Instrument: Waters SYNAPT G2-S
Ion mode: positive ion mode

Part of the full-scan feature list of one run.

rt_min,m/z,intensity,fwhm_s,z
21.10,589.389,2.3e2,1,-
21.11,452.325,2.7e2,5,-
21.11,268.264,2.8e2,11,-
21.12,428.036,3.6e2,9,-
21.12,614.489,2.9e2,6,-
21.12,433.256,4.5e2,3,-
21.12,426.076,3.0e2,3,-
21.13,857.132,3.6e2,5,-
21.13,158.013,3.2e2,2,-
21.13,868.128,3.8e2,3,2
21.13,353.354,2.7e2,4,-
21.13,544.309,2.7e2,4,-
21.13,879.115,2.4e2,5,-
21.13,268.298,3.5e2,3,-
21.14,882.129,4.1e2,8,1
21.14,310.330,2.5e2,2,-
21.14,589.379,2.4e2,5,-
21.14,281.050,4.4e2,2,-
21.14,256.967,2.5e2,2,-
21.14,356.073,3.0e2,2,-
21.14,544.382,2.8e2,4,-
21.15,898.090,3.4e2,1,-
21.15,434.234,3.3e2,2,-
21.15,637.449,2.6e2,3,-
21.15,329.318,3.0e2,5,-
21.15,488.356,2.5e2,5,-
21.15,846.129,2.7e2,1,-
21.15,862.154,2.6e2,7,-
21.15,659.516,2.5e2,6,-
21.16,439.562,2.4e2,5,-
21.16,499.293,2.3e2,3,-
21.16,898.094,3.9e2,3,-
21.16,614.482,3.8e2,2,-
21.16,519.326,3.5e2,1,-
21.17,482.370,2.5e2,3,-
21.17,879.118,2.3e2,5,2
21.17,858.120,3.1e2,3,-
21.17,508.324,2.5e2,2,-
21.17,158.013,2.4e2,5,-
21.17,551.339,2.5e2,2,-
21.17,475.250,2.3e2,10,-
21.17,530.383,2.3e2,8,-
21.18,372.757,4.0e2,7,-
21.18,452.320,3.4e2,4,-
21.18,410.792,2.9e2,6,-
21.18,658.513,4.4e2,5,-
21.18,418.239,2.7e2,2,-
21.19,408.225,2.3e2,4,-
21.20,279.094,3.3e2,3,-
21.20,485.280,2.8e2,3,-
21.20,452.825,2.4e2,2,-
21.20,428.041,4.6e2,1,-
21.20,846.128,2.6e2,2,-
21.21,551.388,4.7e2,3,-
21.21,466.316,4.1e2,1,-
21.21,857.129,2.5e2,3,-
21.21,810.142,3.4e2,2,-
21.21,702.538,3.0e2,6,-
21.21,372.754,2.7e2,3,-
21.21,850.157,2.4e2,2,-
21.21,517.305,2.5e2,5,-
21.21,268.266,2.4e2,4,-
21.22,588.383,3.4e2,4,-
21.22,279.096,3.6e2,4,-
21.22,614.490,3.4e2,3,-
21.22,158.998,2.7e2,4,-
21.22,395.762,3.2e2,2,-
21.23,862.141,2.3e2,3,-
21.23,854.119,2.3e2,1,-
21.23,490.413,4.5e2,8,-
21.23,294.219,3.4e2,3,-
21.23,769.128,2.5e2,5,-
21.23,337.359,3.3e2,3,-
21.23,549.333,2.7e2,9,-
21.24,170.130,4.3e2,6,-
21.24,433.257,4.5e2,2,-
21.24,837.165,3.4e2,5,-
21.25,149.061,3.2e2,4,-
21.25,499.297,2.8e2,10,-
21.25,619.377,2.4e2,3,-
21.25,846.130,2.3e2,10,-
21.25,466.819,4.3e2,2,-
21.25,373.258,4.0e2,7,-
21.25,451.318,2.7e2,1,-
21.26,551.389,4.0e2,4,-
21.26,466.318,3.6e2,5,-
21.26,588.377,3.5e2,3,-
21.26,434.254,3.0e2,4,-
21.26,551.330,2.4e2,3,-
21.29,434.236,3.8e2,4,-
21.29,913.177,3.6e2,3,-
21.29,256.966,3.1e2,8,-
21.30,825.143,4.4e2,4,1
21.30,614.491,3.2e2,1,-
21.30,503.324,2.4e2,5,-
21.30,544.311,2.3e2,5,-
21.30,111.093,4.6e2,10,-
21.30,768.116,4.1e2,4,-
21.30,861.160,2.8e2,2,-
21.30,408.221,2.6e2,6,-
21.30,517.300,2.4e2,2,-
21.30,368.261,2.3e2,2,-
21.31,382.292,4.1e2,2,-
21.31,913.167,3.5e2,1,-
21.32,281.053,3.1e2,8,-
21.32,372.102,2.8e2,1,-
21.32,877.113,2.4e2,3,-
21.32,872.145,2.9e2,1,-
21.32,468.125,2.8e2,7,-
21.32,530.384,2.7e2,1,-
21.32,451.322,2.7e2,3,-
21.32,317.701,2.5e2,4,-
21.33,544.304,4.1e2,1,-
21.33,136.063,3.5e2,2,-
21.33,479.270,2.7e2,1,-
21.34,467.128,3.9e2,4,-
21.34,466.317,3.0e2,5,-
21.34,564.337,2.8e2,2,-
21.34,464.252,2.4e2,6,-
21.34,348.327,3.8e2,3,-
21.34,374.255,2.7e2,3,-
21.34,855.119,2.7e2,2,-
21.34,352.200,2.7e2,1,-
21.34,825.153,4.0e2,9,-
21.34,367.927,2.7e2,4,-
21.35,588.382,4.2e2,4,-
21.35,474.328,3.2e2,5,-
21.35,450.345,2.3e2,5,-
21.35,407.219,3.6e2,2,-
21.35,852.148,3.3e2,3,-
21.36,614.491,3.6e2,3,-
21.36,872.155,3.1e2,3,-
21.37,810.143,2.6e2,1,-
21.37,256.967,2.6e2,4,-
21.38,645.538,3.9e2,8,-
21.38,300.290,3.1e2,5,-
21.38,352.197,2.6e2,3,-
21.38,544.307,4.5e2,1,-
21.38,614.486,4.1e2,7,-
21.38,286.339,3.8e2,11,-
21.38,550.318,3.8e2,5,-
21.38,353.354,3.1e2,13,-
21.38,549.337,2.9e2,2,-
21.38,336.349,2.8e2,3,-
21.38,372.104,2.7e2,1,-
21.38,485.284,2.7e2,2,-
21.38,451.322,2.4e2,2,-
21.38,381.802,2.3e2,3,-
21.39,329.319,3.9e2,1,-
21.39,337.360,3.0e2,5,-
21.39,619.375,2.7e2,3,-
21.39,410.291,3.6e2,4,-
21.39,332.230,3.5e2,2,-
21.39,870.317,4.4e2,1,-
21.40,634.395,3.3e2,1,-
21.40,852.141,3.1e2,2,-
21.40,466.319,3.0e2,1,-
21.40,914.172,2.9e2,4,-
21.40,158.014,2.7e2,6,-
21.40,888.107,2.7e2,3,-
21.40,426.079,2.6e2,3,-
21.40,270.317,2.6e2,12,-
21.40,564.339,2.4e2,4,-
21.41,281.052,3.8e2,7,-
21.41,452.320,3.3e2,3,2
21.41,158.998,2.9e2,4,-
21.41,260.165,2.5e2,5,-
21.42,562.316,2.3e2,20,-
21.42,551.892,2.3e2,2,-
21.42,428.043,3.0e2,1,-
21.42,410.287,2.6e2,4,-
21.43,872.134,4.3e2,3,-
21.43,825.157,3.3e2,3,-
21.43,544.301,2.5e2,1,-
21.43,559.387,2.5e2,1,-
21.43,871.326,4.0e2,2,-
21.43,934.149,3.8e2,9,-
21.43,332.229,3.6e2,3,-
21.43,317.199,4.1e2,3,-
21.43,520.325,3.0e2,2,-
21.43,294.693,2.3e2,5,-
21.44,873.153,3.6e2,3,-
21.44,296.193,2.3e2,10,-
21.44,658.509,4.2e2,3,-
21.44,588.385,3.1e2,2,-
21.44,746.562,2.5e2,3,-
21.44,475.252,2.4e2,2,-
21.44,544.883,2.4e2,7,-
21.45,473.830,4.1e2,4,-
21.45,451.322,3.5e2,1,-
21.45,310.332,3.1e2,5,-
21.45,825.151,2.6e2,7,-
21.45,317.699,2.5e2,4,-
21.45,254.165,2.5e2,4,-
21.45,485.279,2.3e2,2,-
21.47,434.250,4.2e2,4,-
21.47,856.128,2.9e2,4,-
21.47,876.120,2.6e2,2,-
21.47,853.179,3.0e2,1,-
21.47,479.266,2.9e2,1,-
